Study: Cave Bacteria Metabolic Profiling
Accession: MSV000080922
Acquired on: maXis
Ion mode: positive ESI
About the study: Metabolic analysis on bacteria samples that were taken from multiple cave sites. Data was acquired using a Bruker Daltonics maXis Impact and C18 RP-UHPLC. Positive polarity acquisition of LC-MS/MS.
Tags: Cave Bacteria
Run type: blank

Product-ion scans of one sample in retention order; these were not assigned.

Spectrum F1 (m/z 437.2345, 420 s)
pico 437.2360 intens. 1000 / pico 435.3151 intens. 65 / pico 411.3102 intens. 68 / pico 392.1988 intens. 60 / pico 376.3133 intens. 67 / pico 369.1751 intens. 62 / pico 355.2873 intens. 67 / pico 335.6920 intens. 64 / pico 309.1596 intens. 53 / pico 295.1902 intens. 68 /
pico 252.8719 intens. 99 / pico 236.2219 intens. 75 / pico 195.1441 intens. 53 / pico 189.1567 intens. 56 / pico 184.8894 intens. 106 / pico 182.0429 intens. 60 / pico 172.1017 intens. 52 / pico 165.0910 intens. 64 / pico 160.9188 intens. 61 / pico 121.9774 intens. 71 /
pico 111.0964 intens. 64 / pico 48.9293 intens. 55

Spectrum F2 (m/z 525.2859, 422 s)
pico 525.2874 intens. 1000 / pico 523.2707 intens. 87 / pico 522.5983 intens. 119 / pico 453.0145 intens. 76 / pico 432.0244 intens. 69 / pico 384.2288 intens. 85 / pico 367.8016 intens. 88 / pico 355.1489 intens. 78 / pico 342.7692 intens. 87 / pico 341.3024 intens. 97 /
pico 321.0541 intens. 75 / pico 298.1416 intens. 73 / pico 278.2979 intens. 78 / pico 240.9442 intens. 78 / pico 200.2224 intens. 103 / pico 196.2287 intens. 81 / pico 191.9034 intens. 70 / pico 191.1963 intens. 97 / pico 188.9928 intens. 73 / pico 185.9879 intens. 79 /
pico 184.8895 intens. 182 / pico 101.9946 intens. 97

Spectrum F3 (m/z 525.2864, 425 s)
pico 525.2878 intens. 1000 / pico 523.6102 intens. 63 / pico 522.3730 intens. 64 / pico 508.3257 intens. 71 / pico 497.8393 intens. 58 / pico 445.3966 intens. 68 / pico 427.4127 intens. 71 / pico 385.0625 intens. 60 / pico 361.1296 intens. 73 / pico 317.0167 intens. 69 /
pico 303.8140 intens. 67 / pico 252.8787 intens. 107 / pico 250.8873 intens. 65 / pico 245.1056 intens. 63 / pico 220.0679 intens. 70 / pico 192.9730 intens. 70 / pico 186.8973 intens. 63 / pico 184.8882 intens. 208 / pico 172.0980 intens. 65 / pico 162.9050 intens. 70 /
pico 152.1502 intens. 65 / pico 113.1316 intens. 63

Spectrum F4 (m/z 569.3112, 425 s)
pico 569.3145 intens. 1000 / pico 567.3765 intens. 96 / pico 566.5577 intens. 93 / pico 510.7397 intens. 127 / pico 493.2114 intens. 90 / pico 481.3460 intens. 98 / pico 452.4385 intens. 85 / pico 360.2500 intens. 90 / pico 284.2884 intens. 96 / pico 279.1836 intens. 101 /
pico 268.1158 intens. 106 / pico 244.1076 intens. 88 / pico 240.0868 intens. 86 / pico 235.2359 intens. 80 / pico 233.1217 intens. 98 / pico 226.9577 intens. 101 / pico 192.0242 intens. 113 / pico 184.8881 intens. 83 / pico 172.9779 intens. 83 / pico 140.0645 intens. 82 /
pico 137.1067 intens. 122 / pico 118.9708 intens. 96

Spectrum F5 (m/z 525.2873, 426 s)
pico 525.2880 intens. 1000 / pico 523.6001 intens. 132 / pico 522.5833 intens. 96 / pico 448.3929 intens. 114 / pico 397.7965 intens. 96 / pico 346.7976 intens. 105 / pico 334.2765 intens. 96 / pico 320.8558 intens. 98 / pico 315.2178 intens. 107 / pico 289.1488 intens. 105 /
pico 284.8125 intens. 266 / pico 282.8257 intens. 95 / pico 252.8764 intens. 211 / pico 249.1178 intens. 98 / pico 237.2218 intens. 116 / pico 218.9753 intens. 95 / pico 213.1114 intens. 102 / pico 184.8908 intens. 132 / pico 163.1504 intens. 111 / pico 153.0637 intens. 136 /
pico 149.0182 intens. 109 / pico 148.9818 intens. 96

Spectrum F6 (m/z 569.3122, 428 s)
pico 569.3123 intens. 1000 / pico 492.0414 intens. 81 / pico 456.7571 intens. 83 / pico 429.1279 intens. 105 / pico 386.2451 intens. 90 / pico 361.0350 intens. 86 / pico 346.7843 intens. 178 / pico 329.0453 intens. 80 / pico 302.3362 intens. 80 / pico 301.1484 intens. 83 /
pico 285.8201 intens. 83 / pico 282.8188 intens. 91 / pico 234.9553 intens. 97 / pico 228.9491 intens. 94 / pico 219.1104 intens. 91 / pico 210.9202 intens. 80 / pico 187.1170 intens. 83 / pico 186.9022 intens. 83 / pico 185.8873 intens. 81 / pico 184.8893 intens. 209 /
pico 181.0115 intens. 97 / pico 164.9299 intens. 89

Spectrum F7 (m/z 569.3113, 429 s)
pico 569.3159 intens. 1000 / pico 567.2950 intens. 148 / pico 566.3349 intens. 140 / pico 546.4550 intens. 91 / pico 543.3229 intens. 110 / pico 499.1971 intens. 93 / pico 415.1199 intens. 106 / pico 322.8118 intens. 126 / pico 311.2948 intens. 91 / pico 289.1350 intens. 93 /
pico 284.8085 intens. 118 / pico 244.9778 intens. 108 / pico 230.1266 intens. 93 / pico 226.9484 intens. 148 / pico 221.0360 intens. 144 / pico 198.0089 intens. 116 / pico 185.8926 intens. 124 / pico 184.8891 intens. 280 / pico 176.0369 intens. 126 / pico 174.0356 intens. 100 /
pico 148.9793 intens. 134 / pico 145.9931 intens. 146

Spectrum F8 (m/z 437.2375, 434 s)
pico 437.2370 intens. 1000 / pico 432.8508 intens. 60 / pico 369.2514 intens. 77 / pico 357.1294 intens. 58 / pico 326.1495 intens. 69 / pico 301.2178 intens. 75 / pico 272.3050 intens. 75 / pico 268.1192 intens. 75 / pico 267.1047 intens. 61 / pico 252.8750 intens. 76 /
pico 240.0901 intens. 121 / pico 218.0909 intens. 58 / pico 212.0885 intens. 62 / pico 205.2033 intens. 72 / pico 184.8894 intens. 312 / pico 183.1764 intens. 63 / pico 158.9629 intens. 63 / pico 148.9868 intens. 67 / pico 137.1347 intens. 94 / pico 128.9526 intens. 63 /
pico 119.0880 intens. 60 / pico 91.9577 intens. 60

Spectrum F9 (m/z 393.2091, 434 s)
pico 393.2106 intens. 1000 / pico 391.2663 intens. 94 / pico 391.1955 intens. 244 / pico 350.6936 intens. 101 / pico 323.1516 intens. 106 / pico 251.1268 intens. 115 / pico 227.0584 intens. 91 / pico 213.1145 intens. 105 / pico 198.9950 intens. 120 / pico 198.0791 intens. 108 /
pico 189.0501 intens. 115 / pico 189.0091 intens. 98 / pico 185.8875 intens. 98 / pico 184.9915 intens. 99 / pico 184.8885 intens. 267 / pico 172.0959 intens. 103 / pico 158.9942 intens. 103 / pico 158.9655 intens. 147 / pico 158.0769 intens. 194 / pico 149.0238 intens. 274 /
pico 145.0965 intens. 110 / pico 134.0940 intens. 127

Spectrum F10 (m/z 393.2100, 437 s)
pico 393.2094 intens. 1000 / pico 391.2774 intens. 120 / pico 391.1942 intens. 124 / pico 335.0738 intens. 133 / pico 334.1175 intens. 106 / pico 327.1884 intens. 84 / pico 318.9743 intens. 86 / pico 313.3263 intens. 99 / pico 301.1321 intens. 108 / pico 257.1389 intens. 88 /
pico 256.0845 intens. 131 / pico 245.2276 intens. 82 / pico 226.9570 intens. 97 / pico 201.0448 intens. 93 / pico 185.0135 intens. 88 / pico 184.8868 intens. 151 / pico 179.0783 intens. 109 / pico 174.9868 intens. 88 / pico 171.0933 intens. 108 / pico 161.1561 intens. 89 /
pico 149.0247 intens. 223 / pico 105.0690 intens. 113

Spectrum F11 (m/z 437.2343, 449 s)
pico 437.2355 intens. 1000 / pico 406.4546 intens. 92 / pico 393.1913 intens. 72 / pico 389.1890 intens. 73 / pico 388.3503 intens. 71 / pico 331.1766 intens. 120 / pico 325.9413 intens. 72 / pico 320.0965 intens. 81 / pico 309.7000 intens. 73 / pico 270.3110 intens. 75 /
pico 266.3093 intens. 82 / pico 258.1080 intens. 72 / pico 252.0191 intens. 72 / pico 244.0022 intens. 77 / pico 241.0397 intens. 73 / pico 226.9416 intens. 77 / pico 218.0498 intens. 66 / pico 199.0230 intens. 71 / pico 173.0239 intens. 106 / pico 149.1324 intens. 75 /
pico 130.0860 intens. 73 / pico 126.9693 intens. 66

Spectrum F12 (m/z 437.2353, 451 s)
pico 437.2346 intens. 1000 / pico 404.7416 intens. 80 / pico 365.1721 intens. 73 / pico 360.9829 intens. 68 / pico 352.8563 intens. 71 / pico 311.1693 intens. 76 / pico 298.1520 intens. 67 / pico 276.2953 intens. 87 / pico 270.3178 intens. 71 / pico 243.8876 intens. 80 /
pico 242.7248 intens. 83 / pico 195.0665 intens. 68 / pico 183.0448 intens. 67 / pico 177.0014 intens. 72 / pico 175.0313 intens. 80 / pico 172.0923 intens. 71 / pico 156.9893 intens. 80 / pico 155.0402 intens. 77 / pico 148.9772 intens. 72 / pico 141.0192 intens. 91 /
pico 139.1089 intens. 73 / pico 72.0868 intens. 80

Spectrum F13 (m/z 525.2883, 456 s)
pico 525.2888 intens. 1000 / pico 481.0851 intens. 66 / pico 443.2645 intens. 79 / pico 420.8755 intens. 60 / pico 407.8146 intens. 60 / pico 316.8226 intens. 62 / pico 312.1799 intens. 72 / pico 290.3267 intens. 68 / pico 268.8425 intens. 81 / pico 245.1122 intens. 68 /
pico 244.9224 intens. 83 / pico 226.1788 intens. 68 / pico 210.9582 intens. 59 / pico 202.9657 intens. 71 / pico 188.0648 intens. 75 / pico 184.8828 intens. 65 / pico 171.1087 intens. 68 / pico 167.0070 intens. 79 / pico 138.0488 intens. 64 / pico 137.1395 intens. 91 /
pico 133.1006 intens. 83 / pico 81.9523 intens. 81

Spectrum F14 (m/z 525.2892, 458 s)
pico 525.2864 intens. 1000 / pico 523.1013 intens. 78 / pico 448.3517 intens. 81 / pico 432.7439 intens. 74 / pico 414.8376 intens. 87 / pico 386.1719 intens. 68 / pico 381.3355 intens. 67 / pico 369.0494 intens. 71 / pico 356.2551 intens. 64 / pico 342.7989 intens. 60 /
pico 306.8435 intens. 73 / pico 287.0238 intens. 75 / pico 279.2340 intens. 63 / pico 273.0373 intens. 60 / pico 269.0708 intens. 78 / pico 248.1122 intens. 70 / pico 206.1272 intens. 68 / pico 201.8685 intens. 65 / pico 197.1516 intens. 62 / pico 184.8843 intens. 113 /
pico 172.0999 intens. 196 / pico 128.0716 intens. 85

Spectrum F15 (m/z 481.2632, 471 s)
pico 481.2635 intens. 1000 / pico 479.2395 intens. 98 / pico 422.2672 intens. 80 / pico 409.8080 intens. 75 / pico 396.1177 intens. 77 / pico 341.2545 intens. 92 / pico 338.9633 intens. 74 / pico 327.2214 intens. 74 / pico 321.1146 intens. 80 / pico 314.9006 intens. 88 /
pico 300.9006 intens. 102 / pico 283.0233 intens. 80 / pico 273.1192 intens. 74 / pico 262.9271 intens. 75 / pico 257.7984 intens. 73 / pico 254.1009 intens. 108 / pico 202.9487 intens. 77 / pico 202.0322 intens. 99 / pico 172.0918 intens. 96 / pico 170.0572 intens. 73 /
pico 110.0493 intens. 92 / pico 106.9353 intens. 73

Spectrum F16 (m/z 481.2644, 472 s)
pico 481.2607 intens. 1000 / pico 434.9019 intens. 73 / pico 429.7483 intens. 69 / pico 406.1475 intens. 85 / pico 373.7699 intens. 69 / pico 371.8010 intens. 80 / pico 368.7753 intens. 110 / pico 353.3353 intens. 70 / pico 342.2551 intens. 91 / pico 321.7677 intens. 73 /
pico 318.1587 intens. 71 / pico 275.0682 intens. 71 / pico 267.0763 intens. 80 / pico 254.0988 intens. 104 / pico 242.0848 intens. 74 / pico 240.0878 intens. 80 / pico 225.8238 intens. 69 / pico 199.0601 intens. 69 / pico 179.1265 intens. 77 / pico 126.0776 intens. 76 /
pico 102.9910 intens. 85 / pico 86.1234 intens. 69

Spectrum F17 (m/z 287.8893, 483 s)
pico 236.8773 intens. 171 / pico 226.8929 intens. 670 / pico 219.8741 intens. 227 / pico 215.9053 intens. 202 / pico 213.8878 intens. 146 / pico 209.8857 intens. 192 / pico 208.8842 intens. 777 / pico 207.8873 intens. 336 / pico 206.8528 intens. 146 / pico 201.8626 intens. 410 /
pico 200.8673 intens. 217 / pico 197.8857 intens. 272 / pico 192.8786 intens. 233 / pico 191.8774 intens. 153 / pico 190.9162 intens. 157 / pico 190.8718 intens. 1000 / pico 188.8748 intens. 233 / pico 176.8534 intens. 169 / pico 172.8624 intens. 571 / pico 171.8659 intens. 295 /
pico 149.9942 intens. 140 / pico 101.0313 intens. 151

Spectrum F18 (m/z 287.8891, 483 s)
pico 286.2700 intens. 150 / pico 282.8802 intens. 168 / pico 226.8937 intens. 951 / pico 218.8674 intens. 201 / pico 209.8844 intens. 201 / pico 208.8830 intens. 1000 / pico 207.8827 intens. 170 / pico 202.8744 intens. 240 / pico 201.8652 intens. 292 / pico 200.8673 intens. 600 /
pico 199.8703 intens. 201 / pico 198.8961 intens. 170 / pico 191.8742 intens. 195 / pico 190.8705 intens. 632 / pico 180.8874 intens. 554 / pico 179.8785 intens. 181 / pico 172.8621 intens. 860 / pico 171.8661 intens. 148 / pico 170.8643 intens. 172 / pico 162.8767 intens. 177 /
pico 128.8697 intens. 259 / pico 120.0881 intens. 179

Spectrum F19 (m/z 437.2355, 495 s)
pico 437.2362 intens. 1000 / pico 406.8755 intens. 102 / pico 398.4194 intens. 113 / pico 359.3679 intens. 119 / pico 354.8415 intens. 116 / pico 348.2130 intens. 121 / pico 334.8657 intens. 103 / pico 327.2150 intens. 112 / pico 314.8510 intens. 108 / pico 268.9563 intens. 136 /
pico 260.9355 intens. 102 / pico 248.9006 intens. 142 / pico 244.1761 intens. 106 / pico 236.8761 intens. 102 / pico 232.9298 intens. 128 / pico 214.9187 intens. 293 / pico 176.9390 intens. 109 / pico 174.9017 intens. 177 / pico 158.9277 intens. 158 / pico 158.0844 intens. 159 /
pico 147.1075 intens. 105 / pico 111.0687 intens. 105

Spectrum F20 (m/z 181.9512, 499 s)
pico 175.1285 intens. 142 / pico 170.9189 intens. 108 / pico 170.0468 intens. 105 / pico 168.0670 intens. 115 / pico 159.9692 intens. 229 / pico 152.9522 intens. 119 / pico 152.9065 intens. 122 / pico 143.9446 intens. 103 / pico 141.9611 intens. 472 / pico 140.9577 intens. 101 /
pico 139.9659 intens. 106 / pico 125.9851 intens. 124 / pico 118.9439 intens. 303 / pico 117.9791 intens. 101 / pico 116.9711 intens. 230 / pico 115.9805 intens. 115 / pico 115.9655 intens. 101 / pico 114.9723 intens. 110 / pico 113.9657 intens. 200 / pico 100.9324 intens. 277 /
pico 98.9648 intens. 133 / pico 97.9684 intens. 1000

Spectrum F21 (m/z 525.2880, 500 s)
pico 525.2837 intens. 1000 / pico 523.0547 intens. 117 / pico 479.1007 intens. 118 / pico 459.1277 intens. 118 / pico 453.8815 intens. 118 / pico 441.1221 intens. 155 / pico 418.0576 intens. 115 / pico 416.8149 intens. 117 / pico 399.1138 intens. 115 / pico 396.2676 intens. 117 /
pico 382.8279 intens. 202 / pico 379.8185 intens. 117 / pico 373.3534 intens. 125 / pico 361.3203 intens. 127 / pico 308.7749 intens. 115 / pico 289.1487 intens. 117 / pico 267.1597 intens. 176 / pico 250.9387 intens. 188 / pico 214.9260 intens. 209 / pico 132.9284 intens. 125 /
pico 129.1002 intens. 140 / pico 108.1307 intens. 128

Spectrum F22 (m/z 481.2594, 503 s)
pico 481.2612 intens. 1000 / pico 442.3348 intens. 110 / pico 429.3789 intens. 126 / pico 424.4012 intens. 141 / pico 418.2930 intens. 113 / pico 397.7921 intens. 125 / pico 377.6865 intens. 118 / pico 375.0026 intens. 118 / pico 361.8927 intens. 118 / pico 323.0546 intens. 115 /
pico 314.9916 intens. 113 / pico 313.9518 intens. 126 / pico 313.2011 intens. 126 / pico 304.1880 intens. 112 / pico 264.9190 intens. 112 / pico 248.9002 intens. 126 / pico 240.0989 intens. 122 / pico 238.1071 intens. 125 / pico 230.8891 intens. 298 / pico 214.9145 intens. 139 /
pico 202.8916 intens. 118 / pico 110.0766 intens. 141

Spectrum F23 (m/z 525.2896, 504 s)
pico 525.2886 intens. 1000 / pico 461.9507 intens. 139 / pico 450.4451 intens. 153 / pico 447.9804 intens. 141 / pico 444.2396 intens. 149 / pico 430.8800 intens. 137 / pico 392.7970 intens. 151 / pico 355.1934 intens. 135 / pico 349.8191 intens. 165 / pico 344.7921 intens. 147 /
pico 338.0340 intens. 141 / pico 312.1233 intens. 135 / pico 292.1343 intens. 137 / pico 292.0732 intens. 133 / pico 285.3519 intens. 149 / pico 274.8210 intens. 161 / pico 232.9265 intens. 135 / pico 217.0762 intens. 143 / pico 215.1388 intens. 165 / pico 214.9198 intens. 302 /
pico 158.0793 intens. 141 / pico 120.0791 intens. 129

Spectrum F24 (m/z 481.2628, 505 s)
pico 481.2585 intens. 1000 / pico 443.1886 intens. 107 / pico 435.8042 intens. 106 / pico 429.2888 intens. 112 / pico 428.2104 intens. 120 / pico 409.4535 intens. 112 / pico 390.8375 intens. 115 / pico 389.7615 intens. 135 / pico 372.3478 intens. 123 / pico 254.0553 intens. 151 /
pico 249.8996 intens. 159 / pico 248.8939 intens. 159 / pico 220.1121 intens. 111 / pico 216.8976 intens. 107 / pico 214.9162 intens. 130 / pico 212.1549 intens. 112 / pico 197.8692 intens. 107 / pico 197.1624 intens. 109 / pico 174.9007 intens. 157 / pico 168.1055 intens. 104 /
pico 134.0699 intens. 123 / pico 129.1021 intens. 104

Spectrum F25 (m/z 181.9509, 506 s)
pico 172.9492 intens. 94 / pico 167.9201 intens. 112 / pico 165.0392 intens. 107 / pico 157.9944 intens. 109 / pico 148.9625 intens. 110 / pico 146.9628 intens. 96 / pico 144.9336 intens. 96 / pico 142.0145 intens. 96 / pico 141.9591 intens. 126 / pico 137.9716 intens. 96 /
pico 135.0869 intens. 170 / pico 128.9819 intens. 98 / pico 126.9670 intens. 147 / pico 126.1262 intens. 115 / pico 126.0213 intens. 96 / pico 118.9643 intens. 106 / pico 118.9430 intens. 96 / pico 113.9629 intens. 296 / pico 98.9696 intens. 227 / pico 97.9693 intens. 1000 /
pico 95.9725 intens. 101 / pico 95.0910 intens. 107

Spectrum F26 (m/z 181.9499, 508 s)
pico 179.0297 intens. 105 / pico 169.0784 intens. 106 / pico 156.0736 intens. 105 / pico 154.9358 intens. 130 / pico 154.0636 intens. 114 / pico 153.0635 intens. 108 / pico 141.9622 intens. 345 / pico 139.9679 intens. 112 / pico 136.9514 intens. 156 / pico 134.9527 intens. 121 /
pico 128.9401 intens. 128 / pico 126.9422 intens. 110 / pico 118.9461 intens. 117 / pico 118.9251 intens. 108 / pico 116.9683 intens. 156 / pico 116.0659 intens. 110 / pico 109.0794 intens. 121 / pico 105.0338 intens. 114 / pico 101.9541 intens. 112 / pico 100.9319 intens. 400 /
pico 98.9704 intens. 112 / pico 97.9679 intens. 1000

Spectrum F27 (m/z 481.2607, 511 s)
pico 481.2651 intens. 1000 / pico 440.7476 intens. 110 / pico 418.7647 intens. 142 / pico 399.2640 intens. 114 / pico 395.1402 intens. 112 / pico 388.8511 intens. 110 / pico 331.2353 intens. 112 / pico 329.1317 intens. 129 / pico 311.1439 intens. 145 / pico 271.0759 intens. 159 /
pico 264.8672 intens. 177 / pico 248.8979 intens. 162 / pico 247.1355 intens. 120 / pico 234.9979 intens. 117 / pico 232.8879 intens. 112 / pico 229.9999 intens. 119 / pico 229.8100 intens. 125 / pico 226.1154 intens. 150 / pico 222.1248 intens. 115 / pico 174.8968 intens. 172 /
pico 172.0952 intens. 109 / pico 152.1427 intens. 109

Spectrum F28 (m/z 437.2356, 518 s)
pico 437.2339 intens. 1000 / pico 387.7086 intens. 117 / pico 377.2474 intens. 117 / pico 343.1964 intens. 122 / pico 333.8775 intens. 124 / pico 329.1399 intens. 127 / pico 315.9247 intens. 115 / pico 307.3207 intens. 117 / pico 288.8959 intens. 134 / pico 245.1216 intens. 119 /
pico 235.1144 intens. 155 / pico 219.1581 intens. 131 / pico 215.1538 intens. 132 / pico 206.9328 intens. 120 / pico 197.1265 intens. 170 / pico 196.1119 intens. 144 / pico 184.0494 intens. 139 / pico 156.0816 intens. 136 / pico 143.1232 intens. 122 / pico 141.0995 intens. 117 /
pico 136.0778 intens. 134 / pico 110.0711 intens. 271

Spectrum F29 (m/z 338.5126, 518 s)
pico 315.0605 intens. 210 / pico 301.1628 intens. 156 / pico 297.0478 intens. 161 / pico 271.0796 intens. 308 / pico 269.0562 intens. 302 / pico 267.1060 intens. 158 / pico 253.0710 intens. 198 / pico 248.1512 intens. 237 / pico 244.1651 intens. 408 / pico 227.0205 intens. 205 /
pico 223.1071 intens. 163 / pico 221.1350 intens. 187 / pico 217.1343 intens. 324 / pico 208.9997 intens. 168 / pico 167.1193 intens. 158 / pico 155.0947 intens. 308 / pico 147.1122 intens. 196 / pico 139.1228 intens. 190 / pico 130.0874 intens. 417 / pico 129.1029 intens. 297 /
pico 120.0836 intens. 270 / pico 110.0711 intens. 1000

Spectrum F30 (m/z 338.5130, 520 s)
pico 313.1760 intens. 203 / pico 272.0775 intens. 239 / pico 271.0743 intens. 386 / pico 266.1667 intens. 138 / pico 252.1332 intens. 150 / pico 251.8506 intens. 135 / pico 248.1563 intens. 184 / pico 244.1670 intens. 340 / pico 240.1297 intens. 227 / pico 226.1315 intens. 213 /
pico 217.1305 intens. 181 / pico 203.1116 intens. 164 / pico 182.1076 intens. 150 / pico 177.1020 intens. 147 / pico 162.1064 intens. 130 / pico 157.8973 intens. 123 / pico 147.1132 intens. 357 / pico 139.1268 intens. 191 / pico 129.1026 intens. 324 / pico 120.0817 intens. 154 /
pico 110.0714 intens. 1000 / pico 93.0457 intens. 155

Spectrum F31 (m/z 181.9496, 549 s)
pico 173.0485 intens. 112 / pico 150.9536 intens. 107 / pico 142.9683 intens. 90 / pico 141.9564 intens. 203 / pico 137.9622 intens. 138 / pico 132.0247 intens. 99 / pico 126.9647 intens. 92 / pico 123.8992 intens. 99 / pico 122.0849 intens. 111 / pico 120.0660 intens. 111 /
pico 118.9417 intens. 140 / pico 118.0705 intens. 101 / pico 114.9465 intens. 97 / pico 113.9624 intens. 194 / pico 110.0721 intens. 102 / pico 108.0666 intens. 97 / pico 105.0300 intens. 102 / pico 100.9302 intens. 146 / pico 98.9726 intens. 181 / pico 98.9398 intens. 92 /
pico 97.9691 intens. 1000 / pico 97.9126 intens. 118

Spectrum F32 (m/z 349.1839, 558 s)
pico 349.1843 intens. 1000 / pico 310.1603 intens. 98 / pico 301.1353 intens. 86 / pico 285.1275 intens. 115 / pico 281.0639 intens. 126 / pico 267.0781 intens. 105 / pico 265.9075 intens. 95 / pico 265.0903 intens. 92 / pico 253.0327 intens. 90 / pico 243.0378 intens. 90 /
pico 209.1375 intens. 86 / pico 195.0198 intens. 86 / pico 182.0135 intens. 90 / pico 180.0264 intens. 87 / pico 175.1234 intens. 156 / pico 172.0957 intens. 158 / pico 152.0770 intens. 87 / pico 151.9422 intens. 94 / pico 148.9700 intens. 89 / pico 142.9853 intens. 91 /
pico 135.8228 intens. 98 / pico 126.0260 intens. 94

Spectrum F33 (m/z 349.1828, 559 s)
pico 349.1814 intens. 1000 / pico 329.0794 intens. 155 / pico 295.1050 intens. 156 / pico 289.0546 intens. 206 / pico 285.0862 intens. 187 / pico 267.0746 intens. 324 / pico 253.9068 intens. 124 / pico 243.0439 intens. 120 / pico 235.8922 intens. 141 / pico 233.1252 intens. 122 /
pico 229.0272 intens. 124 / pico 223.8947 intens. 166 / pico 215.0604 intens. 126 / pico 202.9714 intens. 120 / pico 193.1280 intens. 162 / pico 189.9478 intens. 132 / pico 188.1275 intens. 128 / pico 181.0012 intens. 132 / pico 140.0977 intens. 126 / pico 138.0419 intens. 122 /
pico 110.0695 intens. 197 / pico 69.9660 intens. 126

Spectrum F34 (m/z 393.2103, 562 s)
pico 393.2097 intens. 1000 / pico 352.2336 intens. 99 / pico 348.1882 intens. 94 / pico 347.1924 intens. 112 / pico 329.1697 intens. 262 / pico 329.0749 intens. 115 / pico 326.9477 intens. 110 / pico 311.1644 intens. 138 / pico 311.0646 intens. 105 / pico 285.0972 intens. 107 /
pico 267.0813 intens. 98 / pico 262.9212 intens. 90 / pico 249.9978 intens. 93 / pico 243.1311 intens. 90 / pico 214.9151 intens. 110 / pico 185.0203 intens. 89 / pico 173.1197 intens. 93 / pico 153.0027 intens. 92 / pico 145.0561 intens. 96 / pico 144.0690 intens. 98 /
pico 130.0886 intens. 119 / pico 97.9916 intens. 97

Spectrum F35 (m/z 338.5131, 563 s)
pico 316.0629 intens. 167 / pico 297.0448 intens. 184 / pico 271.0728 intens. 370 / pico 267.0417 intens. 211 / pico 253.0603 intens. 293 / pico 253.0211 intens. 177 / pico 248.1532 intens. 184 / pico 246.0502 intens. 167 / pico 244.9228 intens. 186 / pico 244.1646 intens. 329 /
pico 236.1552 intens. 201 / pico 228.8849 intens. 174 / pico 226.1513 intens. 249 / pico 196.0982 intens. 165 / pico 167.0911 intens. 223 / pico 147.1139 intens. 334 / pico 143.0116 intens. 165 / pico 139.1270 intens. 293 / pico 130.0791 intens. 169 / pico 129.1022 intens. 436 /
pico 112.1047 intens. 167 / pico 110.0706 intens. 1000

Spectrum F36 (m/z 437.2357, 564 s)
pico 437.2377 intens. 1000 / pico 429.0223 intens. 36 / pico 423.8174 intens. 39 / pico 374.8116 intens. 41 / pico 369.9285 intens. 38 / pico 368.8474 intens. 38 / pico 367.8058 intens. 39 / pico 356.8221 intens. 36 / pico 338.8541 intens. 37 / pico 315.1516 intens. 36 /
pico 312.3875 intens. 36 / pico 274.1389 intens. 36 / pico 253.0747 intens. 37 / pico 246.1967 intens. 36 / pico 240.0827 intens. 38 / pico 239.9951 intens. 41 / pico 227.0910 intens. 40 / pico 213.1526 intens. 35 / pico 186.0857 intens. 35 / pico 182.0459 intens. 35 /
pico 172.0991 intens. 102 / pico 158.0797 intens. 78

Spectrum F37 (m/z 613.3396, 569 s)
pico 613.3416 intens. 1000 / pico 528.5442 intens. 80 / pico 519.3939 intens. 72 / pico 490.3161 intens. 76 / pico 487.9509 intens. 83 / pico 452.4356 intens. 74 / pico 422.8972 intens. 90 / pico 401.8200 intens. 71 / pico 385.0324 intens. 84 / pico 382.8123 intens. 72 /
pico 374.9771 intens. 83 / pico 352.7281 intens. 76 / pico 350.7536 intens. 73 / pico 346.1638 intens. 74 / pico 340.0481 intens. 83 / pico 326.2542 intens. 83 / pico 304.0402 intens. 77 / pico 185.1055 intens. 72 / pico 170.9244 intens. 72 / pico 166.0915 intens. 78 /
pico 155.0948 intens. 74 / pico 110.0703 intens. 121

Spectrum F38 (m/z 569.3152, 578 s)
pico 569.3105 intens. 1000 / pico 502.9138 intens. 104 / pico 446.7578 intens. 110 / pico 442.0017 intens. 105 / pico 441.7301 intens. 123 / pico 396.9017 intens. 104 / pico 365.7688 intens. 110 / pico 365.1508 intens. 110 / pico 363.9918 intens. 110 / pico 341.7948 intens. 120 /
pico 339.1063 intens. 104 / pico 337.1581 intens. 131 / pico 320.3494 intens. 105 / pico 297.0170 intens. 110 / pico 272.2134 intens. 112 / pico 269.9388 intens. 102 / pico 264.9489 intens. 115 / pico 252.9417 intens. 108 / pico 209.1548 intens. 110 / pico 202.0097 intens. 102 /
pico 201.1208 intens. 185 / pico 183.1172 intens. 104

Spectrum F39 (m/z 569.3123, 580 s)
pico 569.3159 intens. 1000 / pico 524.7617 intens. 193 / pico 511.3066 intens. 139 / pico 504.1937 intens. 141 / pico 471.1870 intens. 165 / pico 402.9359 intens. 143 / pico 394.1382 intens. 167 / pico 393.8541 intens. 139 / pico 375.0997 intens. 141 / pico 336.1695 intens. 148 /
pico 318.9951 intens. 159 / pico 318.1578 intens. 148 / pico 305.7057 intens. 152 / pico 288.9295 intens. 150 / pico 269.2174 intens. 143 / pico 269.1587 intens. 135 / pico 230.0547 intens. 146 / pico 228.1321 intens. 156 / pico 198.8129 intens. 143 / pico 181.0921 intens. 165 /
pico 145.0056 intens. 161 / pico 130.0901 intens. 150

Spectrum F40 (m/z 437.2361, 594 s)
pico 437.2352 intens. 1000 / pico 357.1182 intens. 88 / pico 352.7591 intens. 100 / pico 315.0523 intens. 79 / pico 302.8969 intens. 82 / pico 283.0066 intens. 85 / pico 279.1341 intens. 92 / pico 260.1752 intens. 92 / pico 243.0624 intens. 79 / pico 232.0155 intens. 92 /
pico 219.9148 intens. 76 / pico 218.9872 intens. 90 / pico 212.0976 intens. 76 / pico 201.8938 intens. 100 / pico 195.0359 intens. 85 / pico 183.1334 intens. 82 / pico 181.1188 intens. 117 / pico 163.0921 intens. 75 / pico 158.0820 intens. 88 / pico 153.0836 intens. 88 /
pico 145.0199 intens. 85 / pico 109.0630 intens. 82

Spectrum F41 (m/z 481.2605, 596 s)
pico 481.2636 intens. 1000 / pico 424.7095 intens. 63 / pico 356.2211 intens. 56 / pico 348.1931 intens. 57 / pico 330.9418 intens. 59 / pico 329.0099 intens. 72 / pico 313.2098 intens. 61 / pico 312.1448 intens. 60 / pico 297.3013 intens. 79 / pico 290.1472 intens. 72 /
pico 275.1533 intens. 59 / pico 267.9762 intens. 58 / pico 261.0996 intens. 62 / pico 257.1414 intens. 65 / pico 255.0878 intens. 68 / pico 248.9017 intens. 59 / pico 247.0892 intens. 60 / pico 242.0903 intens. 57 / pico 213.0798 intens. 65 / pico 207.0385 intens. 55 /
pico 172.0999 intens. 116 / pico 158.0995 intens. 56

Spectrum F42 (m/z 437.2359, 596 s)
pico 437.2356 intens. 1000 / pico 390.8813 intens. 118 / pico 352.2069 intens. 116 / pico 342.0005 intens. 119 / pico 319.8763 intens. 145 / pico 313.2310 intens. 116 / pico 302.8486 intens. 130 / pico 295.0845 intens. 103 / pico 275.1664 intens. 110 / pico 265.1333 intens. 110 /
pico 254.0968 intens. 174 / pico 248.0870 intens. 105 / pico 241.0219 intens. 105 / pico 231.0659 intens. 123 / pico 222.1165 intens. 107 / pico 198.9615 intens. 110 / pico 195.0110 intens. 112 / pico 186.1218 intens. 121 / pico 181.0627 intens. 103 / pico 179.0302 intens. 103 /
pico 172.0940 intens. 163 / pico 128.9572 intens. 123

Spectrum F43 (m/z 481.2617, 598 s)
pico 481.2623 intens. 1000 / pico 479.2992 intens. 93 / pico 447.2829 intens. 83 / pico 423.1869 intens. 126 / pico 417.1037 intens. 78 / pico 384.9422 intens. 97 / pico 355.0215 intens. 78 / pico 348.9353 intens. 87 / pico 330.8911 intens. 76 / pico 317.8141 intens. 83 /
pico 311.1096 intens. 78 / pico 295.1903 intens. 77 / pico 277.0657 intens. 88 / pico 265.0103 intens. 83 / pico 254.1013 intens. 147 / pico 249.9974 intens. 78 / pico 241.0121 intens. 84 / pico 207.0671 intens. 93 / pico 172.0920 intens. 129 / pico 171.1113 intens. 77 /
pico 158.0870 intens. 88 / pico 113.0134 intens. 88

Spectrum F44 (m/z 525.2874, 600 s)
pico 525.2896 intens. 1000 / pico 523.2011 intens. 84 / pico 511.3158 intens. 96 / pico 510.0131 intens. 86 / pico 455.2639 intens. 96 / pico 414.6958 intens. 86 / pico 334.9679 intens. 80 / pico 331.2637 intens. 84 / pico 326.2754 intens. 79 / pico 302.9060 intens. 79 /
pico 300.1116 intens. 82 / pico 297.2534 intens. 79 / pico 296.2501 intens. 238 / pico 244.0708 intens. 82 / pico 238.9152 intens. 100 / pico 214.1083 intens. 90 / pico 172.0945 intens. 87 / pico 160.9845 intens. 83 / pico 158.9555 intens. 83 / pico 132.0889 intens. 105 /
pico 130.0861 intens. 87 / pico 112.0414 intens. 94

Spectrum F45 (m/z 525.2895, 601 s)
pico 525.2898 intens. 1000 / pico 482.9052 intens. 76 / pico 480.0004 intens. 69 / pico 473.9745 intens. 77 / pico 424.8080 intens. 82 / pico 421.8551 intens. 71 / pico 382.9132 intens. 76 / pico 371.1910 intens. 71 / pico 320.6591 intens. 83 / pico 292.0534 intens. 69 /
pico 267.0660 intens. 76 / pico 266.9978 intens. 73 / pico 266.1378 intens. 77 / pico 264.1407 intens. 67 / pico 254.0951 intens. 81 / pico 250.7336 intens. 78 / pico 223.0330 intens. 69 / pico 191.1250 intens. 72 / pico 184.0682 intens. 73 / pico 143.0233 intens. 70 /
pico 137.0441 intens. 69 / pico 110.0431 intens. 87

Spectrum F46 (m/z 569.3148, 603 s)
pico 569.3143 intens. 1000 / pico 551.6782 intens. 121 / pico 535.4073 intens. 106 / pico 412.2184 intens. 99 / pico 384.1590 intens. 108 / pico 380.0325 intens. 106 / pico 367.0627 intens. 128 / pico 360.2509 intens. 108 / pico 331.1265 intens. 119 / pico 328.1166 intens. 112 /
pico 316.1368 intens. 125 / pico 296.8835 intens. 110 / pico 287.1620 intens. 99 / pico 283.0771 intens. 99 / pico 282.1448 intens. 99 / pico 264.0761 intens. 127 / pico 261.1512 intens. 105 / pico 258.1084 intens. 138 / pico 249.1152 intens. 123 / pico 245.1124 intens. 106 /
pico 182.0968 intens. 101 / pico 123.0910 intens. 106

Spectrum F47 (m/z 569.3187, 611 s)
pico 569.3157 intens. 1000 / pico 511.3650 intens. 81 / pico 495.8593 intens. 82 / pico 473.1004 intens. 79 / pico 462.2034 intens. 81 / pico 438.1858 intens. 81 / pico 433.6992 intens. 106 / pico 399.3606 intens. 103 / pico 390.4766 intens. 82 / pico 380.1794 intens. 112 /
pico 351.2114 intens. 82 / pico 349.1506 intens. 84 / pico 341.9453 intens. 85 / pico 331.2455 intens. 79 / pico 318.7076 intens. 90 / pico 303.1565 intens. 103 / pico 253.0332 intens. 97 / pico 248.9393 intens. 85 / pico 172.0980 intens. 130 / pico 128.9549 intens. 84 /
pico 110.9813 intens. 88 / pico 78.8881 intens. 78

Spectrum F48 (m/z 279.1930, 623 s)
pico 238.8906 intens. 78 / pico 235.1723 intens. 121 / pico 234.1491 intens. 76 / pico 223.1190 intens. 96 / pico 221.1252 intens. 117 / pico 219.1639 intens. 96 / pico 207.1730 intens. 92 / pico 192.1072 intens. 94 / pico 183.0824 intens. 99 / pico 179.1101 intens. 123 /
pico 175.1471 intens. 82 / pico 174.0990 intens. 88 / pico 172.0931 intens. 94 / pico 171.1166 intens. 101 / pico 165.0068 intens. 84 / pico 150.0260 intens. 175 / pico 149.0222 intens. 1000 / pico 145.0966 intens. 94 / pico 133.1052 intens. 144 / pico 121.0290 intens. 103 /
pico 96.9376 intens. 144 / pico 95.0795 intens. 142

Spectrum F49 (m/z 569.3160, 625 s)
pico 569.3134 intens. 1000 / pico 436.1743 intens. 69 / pico 353.3045 intens. 74 / pico 347.2146 intens. 76 / pico 335.2154 intens. 66 / pico 320.2213 intens. 61 / pico 313.2556 intens. 70 / pico 309.2087 intens. 61 / pico 305.9039 intens. 77 / pico 280.1310 intens. 86 /
pico 275.2522 intens. 67 / pico 266.1085 intens. 64 / pico 254.0914 intens. 61 / pico 226.9688 intens. 75 / pico 213.0827 intens. 65 / pico 201.9475 intens. 62 / pico 178.0846 intens. 64 / pico 172.0943 intens. 131 / pico 157.0601 intens. 74 / pico 138.0886 intens. 64 /
pico 128.9504 intens. 75 / pico 101.0592 intens. 79

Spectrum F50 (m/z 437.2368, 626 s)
pico 437.2367 intens. 1000 / pico 435.3072 intens. 166 / pico 405.2976 intens. 121 / pico 391.2524 intens. 102 / pico 379.2847 intens. 92 / pico 356.7767 intens. 79 / pico 309.2367 intens. 82 / pico 295.1938 intens. 82 / pico 284.2052 intens. 103 / pico 284.1214 intens. 79 /
pico 277.1750 intens. 93 / pico 246.0436 intens. 126 / pico 223.1220 intens. 92 / pico 217.1234 intens. 98 / pico 201.1235 intens. 123 / pico 171.0308 intens. 82 / pico 164.9328 intens. 93 / pico 163.9998 intens. 93 / pico 163.0389 intens. 103 / pico 142.0882 intens. 89 /
pico 140.9861 intens. 87 / pico 109.1005 intens. 105

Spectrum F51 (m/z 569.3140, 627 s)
pico 569.3131 intens. 1000 / pico 566.3174 intens. 115 / pico 508.9497 intens. 98 / pico 475.2433 intens. 119 / pico 447.2536 intens. 95 / pico 429.3266 intens. 98 / pico 389.1894 intens. 93 / pico 362.8435 intens. 117 / pico 347.2183 intens. 100 / pico 340.9537 intens. 95 /
pico 325.2206 intens. 105 / pico 296.0927 intens. 93 / pico 280.0916 intens. 100 / pico 254.1000 intens. 115 / pico 215.0575 intens. 100 / pico 199.0961 intens. 93 / pico 184.9781 intens. 98 / pico 164.0252 intens. 117 / pico 159.0909 intens. 93 / pico 156.0418 intens. 107 /
pico 128.9536 intens. 98 / pico 82.0747 intens. 124

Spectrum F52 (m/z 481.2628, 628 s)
pico 481.2641 intens. 1000 / pico 445.6701 intens. 70 / pico 441.3875 intens. 68 / pico 419.2501 intens. 69 / pico 389.8053 intens. 68 / pico 345.2395 intens. 62 / pico 322.0130 intens. 64 / pico 269.2305 intens. 63 / pico 257.2244 intens. 75 / pico 242.2450 intens. 61 /
pico 242.0285 intens. 64 / pico 240.0769 intens. 65 / pico 212.0944 intens. 64 / pico 186.9923 intens. 72 / pico 186.1104 intens. 63 / pico 184.8851 intens. 72 / pico 175.9556 intens. 70 / pico 172.0957 intens. 81 / pico 169.0401 intens. 65 / pico 162.0834 intens. 62 /
pico 158.0871 intens. 109 / pico 135.1173 intens. 68

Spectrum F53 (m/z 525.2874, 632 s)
pico 525.2875 intens. 1000 / pico 485.3625 intens. 68 / pico 478.0766 intens. 75 / pico 437.2415 intens. 67 / pico 437.0627 intens. 78 / pico 434.8008 intens. 68 / pico 387.8098 intens. 67 / pico 367.7936 intens. 64 / pico 333.2054 intens. 68 / pico 327.1913 intens. 86 /
pico 314.8687 intens. 69 / pico 301.1461 intens. 129 / pico 283.0800 intens. 75 / pico 277.2342 intens. 80 / pico 272.0360 intens. 71 / pico 245.1897 intens. 65 / pico 245.0715 intens. 68 / pico 184.8905 intens. 113 / pico 171.1632 intens. 71 / pico 162.9068 intens. 64 /
pico 151.1516 intens. 74 / pico 143.8206 intens. 68

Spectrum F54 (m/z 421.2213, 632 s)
pico 421.2191 intens. 1000 / pico 418.4406 intens. 97 / pico 393.2234 intens. 81 / pico 370.9919 intens. 79 / pico 367.6760 intens. 79 / pico 364.2535 intens. 80 / pico 345.1879 intens. 97 / pico 327.2421 intens. 88 / pico 321.1426 intens. 93 / pico 315.2078 intens. 75 /
pico 313.2733 intens. 77 / pico 307.2475 intens. 85 / pico 294.1736 intens. 87 / pico 262.1028 intens. 75 / pico 254.0992 intens. 84 / pico 224.1447 intens. 80 / pico 172.0983 intens. 111 / pico 170.8333 intens. 89 / pico 149.0194 intens. 75 / pico 148.9821 intens. 75 /
pico 123.1196 intens. 97 / pico 95.0873 intens. 76

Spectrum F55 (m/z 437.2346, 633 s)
pico 437.2360 intens. 1000 / pico 411.8793 intens. 90 / pico 392.2425 intens. 102 / pico 378.0122 intens. 74 / pico 343.2613 intens. 86 / pico 333.1224 intens. 89 / pico 306.1927 intens. 72 / pico 282.0545 intens. 96 / pico 249.0304 intens. 77 / pico 235.1723 intens. 72 /
pico 211.1402 intens. 74 / pico 211.0363 intens. 80 / pico 183.0610 intens. 99 / pico 177.0093 intens. 77 / pico 166.0862 intens. 100 / pico 165.9633 intens. 94 / pico 165.9172 intens. 74 / pico 164.9252 intens. 93 / pico 147.1173 intens. 97 / pico 136.0569 intens. 100 /
pico 135.0825 intens. 87 / pico 66.0759 intens. 77

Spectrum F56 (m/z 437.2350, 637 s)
pico 437.2370 intens. 1000 / pico 368.2938 intens. 78 / pico 361.3193 intens. 81 / pico 341.0089 intens. 77 / pico 330.7901 intens. 88 / pico 329.1904 intens. 77 / pico 305.1223 intens. 75 / pico 303.1221 intens. 88 / pico 290.7606 intens. 87 / pico 288.0148 intens. 82 /
pico 265.1755 intens. 85 / pico 254.8009 intens. 78 / pico 246.9832 intens. 87 / pico 212.2451 intens. 89 / pico 186.1217 intens. 109 / pico 185.8850 intens. 78 / pico 172.1479 intens. 88 / pico 172.0957 intens. 81 / pico 167.0714 intens. 89 / pico 161.0551 intens. 75 /
pico 126.1398 intens. 105 / pico 109.1026 intens. 74

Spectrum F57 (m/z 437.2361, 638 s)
pico 437.2366 intens. 1000 / pico 435.2139 intens. 133 / pico 421.3573 intens. 89 / pico 376.2290 intens. 82 / pico 335.1792 intens. 95 / pico 316.8653 intens. 94 / pico 308.3322 intens. 80 / pico 296.3358 intens. 79 / pico 277.2513 intens. 101 / pico 256.0368 intens. 76 /
pico 252.1741 intens. 77 / pico 213.1061 intens. 113 / pico 193.1254 intens. 84 / pico 192.1817 intens. 73 / pico 183.0503 intens. 73 / pico 151.1518 intens. 76 / pico 150.0541 intens. 109 / pico 141.0004 intens. 93 / pico 140.0696 intens. 84 / pico 128.9438 intens. 107 /
pico 107.0855 intens. 79 / pico 99.0471 intens. 75

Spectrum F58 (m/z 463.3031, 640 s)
pico 463.3051 intens. 1000 / pico 461.2756 intens. 166 / pico 424.2022 intens. 158 / pico 407.0448 intens. 150 / pico 359.1427 intens. 190 / pico 345.2388 intens. 449 / pico 343.2237 intens. 214 / pico 337.1625 intens. 160 / pico 323.3417 intens. 182 / pico 321.1988 intens. 152 /
pico 242.1216 intens. 166 / pico 238.1465 intens. 155 / pico 237.1306 intens. 160 / pico 237.1012 intens. 147 / pico 219.1112 intens. 168 / pico 219.0818 intens. 152 / pico 175.1052 intens. 203 / pico 163.1508 intens. 182 / pico 160.9821 intens. 163 / pico 109.1047 intens. 195 /
pico 105.0690 intens. 168 / pico 97.1081 intens. 150

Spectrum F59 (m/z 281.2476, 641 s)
pico 241.1698 intens. 109 / pico 240.2592 intens. 76 / pico 227.1445 intens. 85 / pico 212.1322 intens. 77 / pico 212.1062 intens. 76 / pico 208.0582 intens. 75 / pico 205.2036 intens. 86 / pico 177.1681 intens. 82 / pico 161.1334 intens. 77 / pico 154.1382 intens. 69 /
pico 151.1641 intens. 74 / pico 150.0238 intens. 239 / pico 149.1325 intens. 117 / pico 149.0501 intens. 107 / pico 149.0230 intens. 1000 / pico 135.1126 intens. 68 / pico 133.0984 intens. 70 / pico 122.0830 intens. 75 / pico 121.0259 intens. 74 / pico 117.1439 intens. 72 /
pico 111.1490 intens. 75 / pico 95.0854 intens. 72

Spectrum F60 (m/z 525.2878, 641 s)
pico 525.2883 intens. 1000 / pico 523.2671 intens. 83 / pico 497.0071 intens. 97 / pico 435.4153 intens. 67 / pico 405.1779 intens. 76 / pico 355.2392 intens. 77 / pico 337.0999 intens. 73 / pico 316.9680 intens. 68 / pico 309.0447 intens. 81 / pico 296.1921 intens. 67 /
pico 270.2787 intens. 75 / pico 254.1097 intens. 87 / pico 249.9914 intens. 76 / pico 214.2248 intens. 94 / pico 207.0616 intens. 80 / pico 201.1209 intens. 87 / pico 190.9053 intens. 72 / pico 185.8905 intens. 86 / pico 184.8899 intens. 106 / pico 173.1012 intens. 85 /
pico 172.0948 intens. 66 / pico 133.1007 intens. 92
